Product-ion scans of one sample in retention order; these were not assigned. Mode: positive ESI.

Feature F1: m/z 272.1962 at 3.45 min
272.1977 (10000) | 270.1878 (3655) | 246.1162 (422) | 244.0406 (763) | 225.0669 (422)
212.1010 (522) | 207.0444 (683) | 206.0458 (402) | 198.1087 (562) | 190.9787 (562)
188.0741 (442) | 186.0926 (964) | 185.0839 (864) | 184.0757 (2971) | 179.0529 (884)
173.0792 (964) | 172.0700 (1827) | 168.0760 (683) | 160.0708 (1265) | 159.0654 (2751)
143.8626 (602)

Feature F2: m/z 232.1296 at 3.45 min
232.1323 (10000) | 230.1443 (411) | 200.0784 (411) | 188.0672 (916) | 176.0659 (1290)
175.0613 (4207) | 147.0655 (1851) | 146.0574 (1477) | 133.0493 (580) | 129.0580 (542)
104.0460 (561)

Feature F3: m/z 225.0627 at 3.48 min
225.0623 (944) | 212.0562 (790) | 207.0549 (3469) | 197.0663 (424) | 181.0729 (668)
180.0652 (7739) | 179.0595 (10000) | 170.0568 (565) | 153.0457 (687) | 152.0469 (546)

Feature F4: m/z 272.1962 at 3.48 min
270.1856 (9211) | 256.1894 (940) | 237.0316 (1278) | 233.9992 (1015) | 233.1225 (902)
224.1688 (902) | 212.0452 (827) | 211.0995 (902) | 200.1234 (1015) | 198.0727 (1053)
188.0741 (865) | 187.1050 (790) | 186.0876 (1015) | 185.0850 (5300) | 184.1696 (1015)
184.0735 (10000) | 183.0985 (865) | 175.0637 (1917) | 172.0739 (1691) | 171.0641 (1353)
160.0751 (827) | 159.0673 (6352) | 158.0493 (827) | 156.0762 (1090)

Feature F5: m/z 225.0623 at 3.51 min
225.0627 (1251) | 212.0595 (1048) | 208.0616 (1954) | 207.0555 (2893) | 184.0604 (485)
181.0703 (829) | 180.0651 (8892) | 179.0598 (10000) | 170.0586 (453)

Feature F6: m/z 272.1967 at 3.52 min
272.1996 (10000) | 270.1849 (2415) | 266.0122 (294) | 265.8563 (883) | 240.1031 (325)
225.0666 (341) | 224.0827 (387) | 207.0579 (371) | 206.0547 (341) | 187.0874 (418)
186.0838 (1207) | 185.0803 (1346) | 184.0725 (2803) | 179.0585 (294) | 178.0534 (418)
173.0775 (1378) | 172.0753 (2245) | 171.0222 (341) | 160.0715 (604) | 159.0654 (4800)
158.0571 (341) | 152.0491 (325) | 95.0494 (650)

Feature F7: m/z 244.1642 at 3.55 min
244.1682 (10000) | 232.8694 (584) | 229.0527 (539) | 211.0994 (584) | 199.0966 (562)
197.0781 (562) | 188.0740 (831) | 186.0500 (899) | 185.0748 (1034) | 184.0744 (1483)
181.1029 (539) | 175.0672 (922) | 174.0531 (652) | 173.0874 (922) | 172.0742 (4810)
168.0841 (450) | 160.0670 (674) | 159.0666 (2314) | 158.0412 (742) | 150.1140 (607)
144.0460 (450) | 133.0492 (787)

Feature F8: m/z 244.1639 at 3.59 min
242.1586 (1714) | 215.1007 (646) | 198.0908 (674) | 186.0815 (1152) | 184.0803 (1714)
176.0774 (590) | 175.0575 (2192) | 174.0542 (843) | 173.0827 (984) | 172.0779 (2473)
163.0567 (534) | 160.0711 (2304) | 159.0697 (10000) | 158.0697 (899) | 145.0531 (1096)
130.0593 (871) | 107.0385 (731) | 84.9611 (843)

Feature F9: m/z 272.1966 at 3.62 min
272.2006 (10000) | 270.1848 (1812) | 256.0542 (261) | 234.9557 (289) | 225.0653 (392)
224.0542 (514) | 209.1407 (271) | 207.0536 (1036) | 206.0457 (1615) | 198.0906 (476)
187.0875 (355) | 186.0902 (1036) | 185.0825 (859) | 184.0777 (1783) | 182.0816 (289)
180.0536 (299) | 176.0724 (317) | 175.0627 (588) | 173.0778 (476) | 172.0737 (1335)
168.0811 (402) | 160.0737 (850) | 159.0650 (2886) | 158.0526 (336) | 156.0761 (383)
149.9500 (355) | 145.0499 (345) | 130.0664 (317)

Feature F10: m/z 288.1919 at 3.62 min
288.1927 (10000) | 286.1729 (1367) | 272.1937 (695) | 271.1956 (1247) | 270.1850 (5708)
240.1230 (767) | 226.1199 (887) | 202.1029 (911) | 199.0958 (528) | 198.0948 (935)
196.0683 (600) | 190.8465 (576) | 188.0728 (528) | 186.0886 (1271) | 185.0776 (1127)
184.0729 (1031) | 183.0640 (1031) | 175.0619 (3093) | 174.0532 (695) | 172.0755 (2327)
171.9572 (528) | 162.0458 (887) | 160.0719 (792) | 159.0658 (6787) | 158.0653 (911)
155.0664 (720) | 152.0334 (935) | 145.0499 (671)

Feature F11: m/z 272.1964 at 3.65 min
272.1998 (10000) | 270.1830 (3801) | 256.1253 (243) | 214.1198 (609) | 207.0531 (206)
204.9398 (215) | 203.1098 (225) | 202.0664 (281) | 198.0845 (393) | 188.0738 (300)
187.0941 (487) | 186.0756 (328) | 185.0811 (1910) | 184.0733 (3174) | 179.0498 (290)
175.0644 (1536) | 173.0776 (721) | 172.0738 (2145) | 169.0771 (337) | 168.0765 (440)
160.0656 (328) | 159.0668 (2510) | 147.0603 (243) | 143.9694 (300) | 129.0650 (290)
120.0393 (318)

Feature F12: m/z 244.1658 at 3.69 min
244.1698 (10000) | 242.1520 (319) | 222.0169 (343) | 207.1449 (591) | 199.0965 (296)
188.0651 (296) | 187.0089 (390) | 186.0513 (260) | 185.0971 (331) | 184.0769 (1205)
175.0646 (626) | 173.0810 (662) | 172.0732 (2163) | 171.0638 (236) | 160.0716 (1418)
159.0677 (3960) | 158.0603 (378) | 129.0578 (296) | 124.1098 (236)

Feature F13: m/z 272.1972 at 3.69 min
272.1993 (10000) | 270.1835 (2656) | 248.9438 (316) | 208.0633 (248) | 204.9490 (239)
200.1049 (504) | 198.0897 (495) | 186.0920 (410) | 185.0811 (1170) | 184.0715 (2195)
175.0645 (657) | 174.8950 (231) | 173.0790 (333) | 172.0734 (4031) | 160.0755 (307)
159.0674 (5669) | 144.0765 (376) | 101.0189 (282)

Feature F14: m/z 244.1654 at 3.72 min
244.1679 (10000) | 242.1566 (1250) | 235.9825 (378) | 199.0831 (560) | 188.0738 (430)
186.0653 (404) | 185.0770 (469) | 184.0781 (950) | 175.0605 (664) | 174.0605 (221)
173.0840 (521) | 172.0745 (2617) | 168.0840 (352) | 160.9471 (365) | 160.0714 (482)
159.0662 (3567) | 155.9725 (312) | 155.0742 (430) | 147.0681 (352) | 140.0425 (312)
130.0663 (404)

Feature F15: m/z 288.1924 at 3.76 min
288.1954 (3276) | 286.1808 (1224) | 271.1890 (1726) | 270.1847 (10000) | 199.0959 (416)
198.0921 (1560) | 186.0836 (652) | 184.0729 (1026) | 175.0578 (601) | 173.0813 (478)
172.0759 (1641) | 160.0711 (847) | 159.0675 (3276) | 158.0573 (435)

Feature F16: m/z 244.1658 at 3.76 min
244.1690 (10000) | 242.1530 (3230) | 213.1513 (311) | 198.1894 (311) | 198.0925 (689)
188.0699 (473) | 186.0593 (243) | 185.0852 (1541) | 184.0724 (1418) | 175.0585 (460)
174.0533 (270) | 173.0876 (649) | 172.0747 (2717) | 170.0652 (311) | 168.0843 (460)
162.0652 (257) | 160.0758 (527) | 159.0659 (5903) | 158.0636 (378) | 147.0606 (365)
146.0728 (770) | 144.9963 (365) | 130.0665 (297) | 89.8953 (460)

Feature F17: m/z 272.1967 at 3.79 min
272.2001 (10000) | 270.1850 (3252) | 200.1090 (154) | 199.0877 (154) | 198.0890 (476)
192.9746 (135) | 188.0710 (139) | 186.0857 (731) | 185.0816 (1179) | 184.0746 (2568)
183.0554 (168) | 175.0638 (366) | 173.0798 (659) | 172.0730 (2668) | 169.0856 (149)
168.0795 (443) | 162.0570 (144) | 160.0707 (394) | 159.0666 (2959) | 158.0605 (337)
156.0762 (164) | 145.0500 (298) | 130.0665 (289) | 129.0580 (144)

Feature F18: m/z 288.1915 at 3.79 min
286.1803 (10000) | 270.1895 (3372) | 252.9630 (731) | 240.1429 (731) | 224.1116 (991)
218.1496 (849) | 210.1652 (849) | 202.0758 (1014) | 199.0911 (825) | 198.0904 (3891)
188.0725 (849) | 186.0769 (991) | 184.0737 (1698) | 183.0648 (2311) | 176.0604 (1014)
175.0580 (2806) | 173.0762 (707) | 172.0728 (1982) | 171.9071 (731) | 162.0532 (2005)
160.0751 (755) | 159.0647 (3538) | 158.0573 (1392) | 147.0641 (731) | 146.0598 (2217)
144.0418 (825) | 134.0658 (707) | 128.0462 (778)

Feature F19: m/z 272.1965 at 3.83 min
272.1989 (10000) | 270.1833 (3777) | 198.0912 (406) | 188.0737 (246) | 186.0871 (876)
185.0803 (1830) | 184.0753 (2285) | 173.0803 (602) | 172.0735 (1870) | 169.0880 (237)
168.0788 (515) | 160.0723 (538) | 159.0654 (4644) | 158.0569 (246) | 106.0317 (201)

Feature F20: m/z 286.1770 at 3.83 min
286.1790 (10000) | 284.1908 (1274) | 270.1903 (2043) | 234.9552 (889) | 230.1147 (793)
226.1332 (817) | 213.1135 (1034) | 200.0690 (1154) | 199.0873 (769) | 198.0896 (2886)
197.0778 (745) | 188.0649 (1515) | 186.0623 (1515) | 185.0783 (2307) | 184.0760 (3967)
183.0684 (1707) | 175.0635 (3486) | 172.0697 (1394) | 162.0554 (2812) | 160.0748 (1178)
159.0667 (5166) | 158.0593 (1298) | 156.0758 (673) | 147.0525 (673) | 146.0494 (673)
128.0459 (1058) | 117.0551 (745) | 114.0881 (1010)

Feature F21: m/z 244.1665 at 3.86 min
244.1693 (10000) | 184.0757 (316) | 172.0743 (2002) | 160.0711 (699) | 159.0670 (5298)
158.0609 (213)

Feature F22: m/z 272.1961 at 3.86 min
272.1992 (10000) | 270.1840 (3281) | 199.1022 (179) | 198.0889 (570) | 197.0513 (136)
189.0807 (159) | 188.0727 (303) | 186.0879 (431) | 185.0786 (1866) | 184.0735 (1735)
175.0585 (239) | 173.0793 (574) | 172.0744 (1786) | 170.0586 (323) | 169.0845 (136)
168.0814 (291) | 162.0550 (159) | 160.0719 (809) | 159.0658 (3235) | 156.0786 (199)
147.1146 (179) | 146.0574 (199) | 131.0715 (155) | 130.0592 (152)

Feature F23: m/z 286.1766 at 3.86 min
286.1807 (10000) | 270.1837 (794) | 270.0370 (968) | 240.1499 (943) | 226.1295 (695)
224.1974 (894) | 221.9507 (992) | 214.0828 (745) | 212.1089 (943) | 199.0935 (1067)
198.0918 (3772) | 196.0683 (844) | 188.0676 (2283) | 186.0481 (2382) | 184.0733 (3647)
183.0731 (1315) | 177.0598 (1116) | 176.0688 (1415) | 175.0623 (2507) | 173.0736 (869)
172.0725 (3127) | 162.0570 (1042) | 160.0737 (2233) | 159.0670 (3201) | 158.0573 (2035)
156.0794 (670) | 146.0676 (695) | 144.0461 (1116)

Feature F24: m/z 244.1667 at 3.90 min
244.1683 (10000) | 242.1593 (313) | 213.0676 (254) | 203.0557 (313) | 188.0636 (271)
186.0539 (736) | 184.0746 (389) | 175.0639 (313) | 173.0813 (423) | 172.0726 (1024)
160.0833 (245) | 159.0672 (5889) | 158.0574 (237) | 130.0665 (330) | 129.0580 (313)
118.9456 (279)

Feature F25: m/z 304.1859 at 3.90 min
302.1793 (410) | 287.1827 (3105) | 286.1813 (10000) | 268.1794 (493) | 240.1374 (958)
227.0988 (465) | 226.1279 (465) | 216.1346 (506) | 212.1103 (493) | 202.0892 (711)
199.1008 (616) | 198.0908 (2817) | 185.0777 (506) | 184.0777 (1805) | 176.0728 (575)
173.0762 (862) | 172.0717 (561) | 162.0548 (1053) | 159.0630 (2886) | 148.0362 (438)
145.0536 (438) | 130.0665 (1915)

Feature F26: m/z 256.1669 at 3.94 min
236.9531 (1073) | 212.0545 (975) | 202.0939 (2439) | 200.0992 (1659) | 199.0607 (927)
198.1086 (1805) | 196.0237 (1073) | 188.9930 (927) | 188.0653 (1073) | 186.0639 (3171)
185.0877 (2244) | 184.0763 (5220) | 183.0726 (1122) | 179.1439 (1610) | 175.0597 (5903)
174.0507 (1561) | 173.0791 (2146) | 172.0760 (3950) | 162.0554 (4146) | 160.0751 (1610)
159.0654 (10000) | 158.0562 (2537) | 155.9328 (1317) | 147.0760 (1757) | 146.0614 (1122)
116.0506 (1464) | 102.0531 (1219)

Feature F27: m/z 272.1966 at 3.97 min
270.1855 (10000) | 199.0944 (666) | 198.0874 (404) | 186.0898 (1444) | 185.0815 (2741)
184.0742 (6276) | 183.0649 (630) | 175.0655 (708) | 173.0811 (1303) | 172.0740 (5993)
168.0753 (489) | 162.0570 (404) | 160.0730 (1381) | 159.0668 (7767) | 147.0658 (418)
146.0574 (432)

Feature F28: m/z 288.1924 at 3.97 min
288.1960 (10000) | 286.1780 (5459) | 270.1872 (312) | 268.1793 (341) | 212.1102 (624)
203.0828 (390) | 202.0826 (429) | 199.0902 (341) | 198.0909 (2856) | 192.0588 (302)
188.0659 (312) | 186.0789 (799) | 185.0793 (1316) | 184.8709 (322) | 184.0708 (1443)
183.0680 (692) | 176.0724 (468) | 175.0614 (2164) | 174.0530 (331) | 173.0792 (409)
172.0737 (3567) | 164.0511 (380) | 162.0536 (1063) | 160.0725 (604) | 159.0659 (2710)
158.0606 (1179) | 156.0841 (614) | 117.0577 (361)

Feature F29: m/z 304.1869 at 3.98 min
302.1868 (509) | 288.1842 (611) | 287.1858 (1755) | 286.1786 (10000) | 284.1991 (1705)
244.1899 (560) | 216.1021 (687) | 215.0912 (636) | 211.1458 (712) | 188.0622 (1577)
186.0515 (1145) | 175.0596 (2086) | 174.0569 (1018) | 171.0640 (636) | 160.0779 (1553)
159.0675 (1476) | 158.0653 (840) | 156.0762 (560) | 152.0335 (712) | 146.0526 (1069)
129.0942 (712)

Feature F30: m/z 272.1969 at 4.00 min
272.2007 (10000) | 270.1866 (3464) | 198.0899 (513) | 186.0910 (858) | 185.0812 (1009)
184.0744 (2461) | 175.0629 (361) | 173.0819 (718) | 172.0748 (2281) | 168.0758 (256)
162.0558 (303) | 160.0713 (814) | 159.0671 (4785) | 145.0515 (228)

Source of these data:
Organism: Pseudomonas aeruginosa
Instrument: microTOF LC
Preparation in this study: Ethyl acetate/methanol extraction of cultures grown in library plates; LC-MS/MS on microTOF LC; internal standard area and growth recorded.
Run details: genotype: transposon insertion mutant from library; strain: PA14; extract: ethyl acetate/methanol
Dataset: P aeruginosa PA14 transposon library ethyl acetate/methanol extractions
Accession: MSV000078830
